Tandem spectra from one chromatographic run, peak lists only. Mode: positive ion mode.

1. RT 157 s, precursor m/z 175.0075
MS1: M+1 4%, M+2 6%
Strong (> 33 %): 132.048, 130.068 | Medium (8–33 %): 157.084, 77.040, 103.061, 104.049, 156.072, 158.068 | Weak (≤ 8 %): 40.933, 44.049, 63.987, 94.057, 105.044, 106.135, 118.075, 132.879, 134.079, 138.908, 147.058, 42.039, 47.024, 48.074

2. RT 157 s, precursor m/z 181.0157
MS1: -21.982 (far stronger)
Strong (> 33 %): 98.976 | Medium (8–33 %): 45.047, 54.987 | Weak (≤ 8 %): 71.957, 132.048, 57.070, 82.050, 83.087, 95.027, 108.076, 125.112, 137.048, 138.992, 163.076, 174.125, 111.896, 114.105, 115.873, 116.989, 119.038, 122.106, 123.080

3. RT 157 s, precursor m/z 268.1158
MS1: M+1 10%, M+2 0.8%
Strong (> 33 %): 136.067

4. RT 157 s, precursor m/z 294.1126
Strong (> 33 %): 136.067

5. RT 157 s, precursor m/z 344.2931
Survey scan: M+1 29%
Strong (> 33 %): 85.030 | Medium (8–33 %): 60.083 | Weak (≤ 8 %): 98.990, 285.209, 327.096, 334.691

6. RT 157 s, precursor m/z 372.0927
Strong (> 33 %): 85.030, 136.067 | Weak (≤ 8 %): 313.253, 60.082

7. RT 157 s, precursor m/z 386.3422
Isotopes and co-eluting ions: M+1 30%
Strong (> 33 %): 85.033, 386.340, 136.065 | Medium (8–33 %): 372.334, 327.276, 60.086, 71.086, 137.133, 177.004, 313.248 | Weak (≤ 8 %): 53.966, 58.054, 75.002, 109.104, 114.071, 129.058, 144.105, 155.876, 159.038, 171.988, 189.059, 191.029

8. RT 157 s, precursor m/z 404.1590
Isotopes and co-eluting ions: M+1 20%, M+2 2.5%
Strong (> 33 %): 136.067 | Medium (8–33 %): 268.116

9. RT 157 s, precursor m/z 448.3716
Strong (> 33 %): 136.065, 268.112 | Medium (8–33 %): 448.372

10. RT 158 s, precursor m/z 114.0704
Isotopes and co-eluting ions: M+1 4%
Strong (> 33 %): 44.051 | Medium (8–33 %): 43.031

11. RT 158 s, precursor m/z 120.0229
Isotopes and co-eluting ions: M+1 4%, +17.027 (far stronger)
Strong (> 33 %): 44.051, 93.032, 102.095, 65.016, 66.034, 92.027, 114.074 | Medium (8–33 %): 43.036, 56.056, 58.063, 77.042, 86.081, 40.021, 44.900, 47.016, 52.026, 52.962, 54.042, 54.923, 56.965, 59.075, 60.046

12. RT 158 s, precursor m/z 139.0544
Strong (> 33 %): 139.054, 112.043 | Medium (8–33 %): 119.038, 121.049, 55.028, 82.041, 94.042, 111.044, 92.028, 95.043 | Weak (≤ 8 %): 67.029, 96.045, 122.025, 83.040, 84.047, 93.024, 110.038, 41.042, 56.028, 65.012, 65.997, 68.034

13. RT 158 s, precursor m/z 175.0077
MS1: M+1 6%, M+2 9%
Strong (> 33 %): 130.072, 132.046 | Medium (8–33 %): 158.070, 53.039, 103.054, 118.066, 43.055, 47.063, 60.056, 70.069, 77.043, 82.027, 83.041, 105.035, 113.895, 119.847, 121.033, 128.035, 139.047, 146.062, 148.955, 156.074

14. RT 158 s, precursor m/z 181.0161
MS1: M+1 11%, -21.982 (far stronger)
Strong (> 33 %): 98.978 | Medium (8–33 %): 54.985, 45.047, 71.951 | Weak (≤ 8 %): 83.089, 125.109, 166.150, 57.055, 68.052, 79.055, 104.052, 107.073, 112.900, 115.933, 129.877, 132.046, 134.061, 135.162, 135.934, 148.943, 152.982, 165.088

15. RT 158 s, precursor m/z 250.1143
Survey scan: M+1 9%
Strong (> 33 %): 114.069 | Weak (≤ 8 %): 44.051, 86.073

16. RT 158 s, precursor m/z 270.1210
Strong (> 33 %): 114.069, 136.065 | Medium (8–33 %): 137.071, 138.071

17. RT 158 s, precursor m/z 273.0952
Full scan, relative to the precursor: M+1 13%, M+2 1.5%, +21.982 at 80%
Strong (> 33 %): 137.051

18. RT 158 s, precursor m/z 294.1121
Strong (> 33 %): 137.051 | Medium (8–33 %): 136.065

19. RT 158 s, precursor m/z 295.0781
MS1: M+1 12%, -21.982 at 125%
Strong (> 33 %): 159.034

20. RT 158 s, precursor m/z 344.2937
Strong (> 33 %): 85.029, 159.032 | Medium (8–33 %): 60.081 | Weak (≤ 8 %): 81.073, 98.992, 144.105, 285.221, 327.104

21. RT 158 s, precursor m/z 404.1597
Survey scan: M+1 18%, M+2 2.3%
Strong (> 33 %): 136.067 | Medium (8–33 %): 268.116

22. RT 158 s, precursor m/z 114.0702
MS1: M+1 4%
Strong (> 33 %): 44.052 | Medium (8–33 %): 43.031

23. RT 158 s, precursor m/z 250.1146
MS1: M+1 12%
Strong (> 33 %): 114.071 | Weak (≤ 8 %): 44.051, 86.074

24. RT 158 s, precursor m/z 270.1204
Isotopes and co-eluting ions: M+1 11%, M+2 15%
Strong (> 33 %): 114.069, 136.067 | Medium (8–33 %): 137.067, 138.066 | Weak (≤ 8 %): 86.073

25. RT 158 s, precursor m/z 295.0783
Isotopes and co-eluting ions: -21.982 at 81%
Strong (> 33 %): 159.032

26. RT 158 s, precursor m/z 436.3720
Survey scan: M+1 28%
Strong (> 33 %): 436.378 | Medium (8–33 %): 159.032, 125.003, 184.078, 86.103 | Weak (≤ 8 %): 60.084, 166.070, 104.111, 185.086, 71.077, 87.103, 98.987, 114.069, 120.936, 186.087

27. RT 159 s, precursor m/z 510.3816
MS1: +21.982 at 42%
Strong (> 33 %): 184.079, 466.351 | Medium (8–33 %): 86.099, 104.108 | Weak (≤ 8 %): 136.074, 181.009, 203.003, 294.328, 48.966, 62.086, 65.050, 83.903, 112.126, 125.002, 155.016, 196.952, 199.028, 211.889, 230.201, 231.012, 240.116, 241.115

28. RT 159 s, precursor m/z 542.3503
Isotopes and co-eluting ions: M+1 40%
Strong (> 33 %): 184.081, 136.064, 407.151 | Medium (8–33 %): 542.354, 483.263, 181.013, 243.230, 369.003, 389.137, 407.817, 510.388 | Weak (≤ 8 %): 78.042, 79.990, 81.991, 86.101, 135.105, 137.033, 139.109, 171.013, 176.954, 190.053, 195.770

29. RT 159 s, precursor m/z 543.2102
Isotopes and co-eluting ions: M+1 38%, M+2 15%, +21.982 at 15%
Strong (> 33 %): 136.065, 408.144 | Medium (8–33 %): 184.078, 390.139 | Weak (≤ 8 %): 137.072, 276.093, 294.111, 369.009, 407.151, 543.208, 151.145, 159.036, 181.011, 270.940, 350.145, 370.996

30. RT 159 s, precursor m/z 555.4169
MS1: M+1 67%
Strong (> 33 %): 184.079, 408.147, 136.065 | Medium (8–33 %): 129.087, 555.418, 54.928, 60.949, 96.925, 101.041, 107.858, 159.948, 270.922, 278.950, 301.374, 303.285, 317.393, 336.849, 337.218, 338.026, 350.129, 369.260, 379.865

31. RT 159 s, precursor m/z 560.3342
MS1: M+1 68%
Strong (> 33 %): 501.244, 560.334, 162.959 | Medium (8–33 %): 293.117, 86.100, 104.109, 136.064, 207.801, 297.844, 339.301, 407.151, 470.240, 502.365, 542.292, 555.021 | Weak (≤ 8 %): 125.836, 147.027, 156.849, 181.007, 184.074, 188.109, 192.867

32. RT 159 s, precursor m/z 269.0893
Strong (> 33 %): 137.069, 136.067

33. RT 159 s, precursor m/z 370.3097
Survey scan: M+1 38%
Strong (> 33 %): 136.067, 137.069 | Medium (8–33 %): 85.030

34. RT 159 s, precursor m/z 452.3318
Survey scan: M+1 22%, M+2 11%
Strong (> 33 %): 452.327 | Medium (8–33 %): 104.107, 184.081, 240.110 | Weak (≤ 8 %): 85.029, 86.098, 181.036, 293.059, 422.229, 45.032, 59.047, 60.084, 71.077, 72.074, 103.139, 110.866, 125.005, 166.079, 180.146, 191.138, 198.193, 205.073

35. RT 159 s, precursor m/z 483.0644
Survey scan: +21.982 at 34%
Strong (> 33 %): 466.351, 311.039, 210.978 | Medium (8–33 %): 347.023, 159.031 | Weak (≤ 8 %): 57.086, 86.032, 104.084, 137.107, 174.989, 181.011, 184.074, 196.186, 196.993, 200.924, 209.897, 228.987, 240.079, 245.821, 293.252, 308.888, 310.865

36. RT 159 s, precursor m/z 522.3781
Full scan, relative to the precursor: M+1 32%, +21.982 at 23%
Strong (> 33 %): 184.079

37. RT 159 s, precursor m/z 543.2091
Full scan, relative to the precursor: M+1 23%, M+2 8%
Strong (> 33 %): 184.081, 136.065, 408.144 | Medium (8–33 %): 522.367, 390.139

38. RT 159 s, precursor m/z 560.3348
Strong (> 33 %): 501.257, 162.961, 408.158 | Medium (8–33 %): 136.070, 86.099, 104.107, 276.100, 293.122, 390.145, 425.157, 542.180, 543.218 | Weak (≤ 8 %): 80.036, 149.110, 150.872, 162.816, 177.000, 184.085, 309.306, 316.178, 339.299, 350.153

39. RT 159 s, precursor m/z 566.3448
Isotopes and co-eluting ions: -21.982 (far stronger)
Strong (> 33 %): 507.259, 501.266, 560.348, 566.342, 184.078 | Medium (8–33 %): 128.911, 146.996, 148.815, 154.874, 156.085, 158.057, 162.950, 168.092, 174.959, 196.990, 248.922, 249.803, 249.947, 255.816, 282.174, 293.117, 299.046

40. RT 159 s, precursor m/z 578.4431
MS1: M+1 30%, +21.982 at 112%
Strong (> 33 %): 578.439, 184.079 | Medium (8–33 %): 104.109, 560.418, 86.098, 159.036, 518.309, 520.355, 535.304 | Weak (≤ 8 %): 47.976, 86.993, 111.054, 112.900, 136.141, 147.148, 155.077, 165.880, 171.955, 180.996, 196.986, 203.015, 251.104

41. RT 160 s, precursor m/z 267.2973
Strong (> 33 %): 136.067 | Medium (8–33 %): 114.069

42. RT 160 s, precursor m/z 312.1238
Strong (> 33 %): 136.067 | Weak (≤ 8 %): 119.038

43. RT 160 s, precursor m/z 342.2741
Strong (> 33 %): 85.034, 136.067 | Medium (8–33 %): 60.083, 121.107, 163.158, 201.239, 342.277, 52.033, 57.072, 89.059, 97.102, 98.951, 110.977, 127.902, 137.070, 219.165, 237.135, 246.030, 248.155, 261.739, 283.197, 312.366

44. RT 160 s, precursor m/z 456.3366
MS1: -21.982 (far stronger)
Strong (> 33 %): 397.263, 86.100 | Medium (8–33 %): 456.341, 114.066, 106.857, 121.888, 172.955, 184.066, 200.084, 201.834, 284.087, 325.344, 326.103, 349.312, 377.021, 403.791, 408.163, 428.929, 439.365 | Weak (≤ 8 %): 268.135, 268.305, 272.249

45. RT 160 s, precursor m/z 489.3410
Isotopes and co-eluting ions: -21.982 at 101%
Strong (> 33 %): 114.069 | Medium (8–33 %): 376.276, 397.269, 159.038, 181.011, 430.260 | Weak (≤ 8 %): 44.050, 50.011, 62.088, 81.111, 182.876, 260.161, 320.090, 330.822, 335.264, 348.921, 354.945, 386.096, 414.096, 444.136, 456.173, 456.344

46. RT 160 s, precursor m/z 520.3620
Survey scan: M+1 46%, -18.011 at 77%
Strong (> 33 %): 184.079 | Medium (8–33 %): 136.064 | Weak (≤ 8 %): 125.002, 177.120, 203.769, 506.085

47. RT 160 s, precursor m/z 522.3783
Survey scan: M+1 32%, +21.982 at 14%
Strong (> 33 %): 184.081 | Weak (≤ 8 %): 522.380

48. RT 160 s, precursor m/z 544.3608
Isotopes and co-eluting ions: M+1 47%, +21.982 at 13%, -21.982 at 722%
Strong (> 33 %): 184.079, 485.279, 544.355 | Medium (8–33 %): 136.065, 146.986, 86.097, 339.304, 409.146 | Weak (≤ 8 %): 522.376, 137.069, 408.155

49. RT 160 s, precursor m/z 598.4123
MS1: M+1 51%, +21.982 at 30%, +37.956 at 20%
Strong (> 33 %): 184.079, 598.412, 104.108 | Medium (8–33 %): 485.285, 544.368, 580.394 | Weak (≤ 8 %): 86.095, 339.298, 136.060, 146.984, 258.114, 408.163, 409.152, 509.341, 539.327, 574.969

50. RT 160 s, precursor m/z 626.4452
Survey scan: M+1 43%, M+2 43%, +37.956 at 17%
Strong (> 33 %): 626.438, 184.077, 598.419, 104.108 | Medium (8–33 %): 608.430 | Weak (≤ 8 %): 69.088, 61.077, 86.096, 160.895, 181.009, 182.134, 188.192, 196.030, 198.856, 228.998, 235.032, 247.825, 250.990, 258.136, 310.694, 320.689, 323.155

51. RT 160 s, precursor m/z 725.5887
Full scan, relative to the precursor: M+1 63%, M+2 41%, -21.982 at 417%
Strong (> 33 %): 725.585, 666.512 | Medium (8–33 %): 626.456, 542.517 | Weak (≤ 8 %): 184.081, 86.099, 413.436, 608.434, 708.908, 41.063, 42.922, 44.954, 97.041, 99.959, 102.138, 104.105, 204.807, 207.777, 240.892, 268.263, 312.264, 328.386

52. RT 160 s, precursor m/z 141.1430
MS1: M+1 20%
Strong (> 33 %): 141.143, 70.073, 55.056, 82.046 | Medium (8–33 %): 41.027, 58.953, 64.013, 95.064, 96.066, 96.932, 99.973, 112.107, 41.917, 43.931, 53.041, 54.035, 56.967, 59.899, 62.046, 63.897, 64.917, 65.883

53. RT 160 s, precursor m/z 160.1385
Strong (> 33 %): 101.062, 57.035 | Weak (≤ 8 %): 131.076

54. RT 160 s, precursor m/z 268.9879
Strong (> 33 %): 137.069, 136.067

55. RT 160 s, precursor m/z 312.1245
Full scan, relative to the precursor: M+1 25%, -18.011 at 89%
Strong (> 33 %): 137.069, 136.065

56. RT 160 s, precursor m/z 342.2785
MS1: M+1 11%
Strong (> 33 %): 85.030 | Medium (8–33 %): 136.069, 144.102, 146.067 | Weak (≤ 8 %): 51.055, 54.914, 57.035, 60.088, 79.057, 81.064, 83.086, 103.042, 107.089, 163.146, 170.968, 190.171, 217.088, 220.224, 247.965, 274.258, 282.221, 283.188

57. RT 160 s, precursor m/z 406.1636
Strong (> 33 %): 136.065, 137.069 | Medium (8–33 %): 270.122, 269.118 | Weak (≤ 8 %): 268.112, 138.071

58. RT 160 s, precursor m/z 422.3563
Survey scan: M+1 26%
Strong (> 33 %): 136.067, 86.097, 184.077, 125.000 | Medium (8–33 %): 137.067, 138.068, 269.116, 270.124, 60.083, 223.145 | Weak (≤ 8 %): 71.077, 85.033, 135.087, 138.170, 166.070, 179.104, 229.074, 265.163, 268.123, 285.328, 286.026, 295.837

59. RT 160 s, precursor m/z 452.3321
Strong (> 33 %): 452.336, 104.109 | Medium (8–33 %): 181.034, 184.079, 240.112, 422.365, 166.068, 280.308 | Weak (≤ 8 %): 83.090, 86.104, 114.068, 125.003, 48.929, 60.086, 62.061, 63.062, 111.948, 123.164, 133.084, 136.064, 144.066, 161.918

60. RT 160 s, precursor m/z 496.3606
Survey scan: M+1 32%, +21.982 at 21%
Strong (> 33 %): 184.081 | Weak (≤ 8 %): 496.366, 452.327

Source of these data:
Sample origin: Homo sapiens
Mass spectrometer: ABI Sciex 6600 TripleTOF
Genotype: YEATS5 knockdown
Strain: MCF-7
Material: breast cancer cells
Run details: sample source: MCF-7 cell; chromatography: Reversed phase; ACQUITY UPLC BEH Amide (100 x 2.1mm,1.7um)
Dataset: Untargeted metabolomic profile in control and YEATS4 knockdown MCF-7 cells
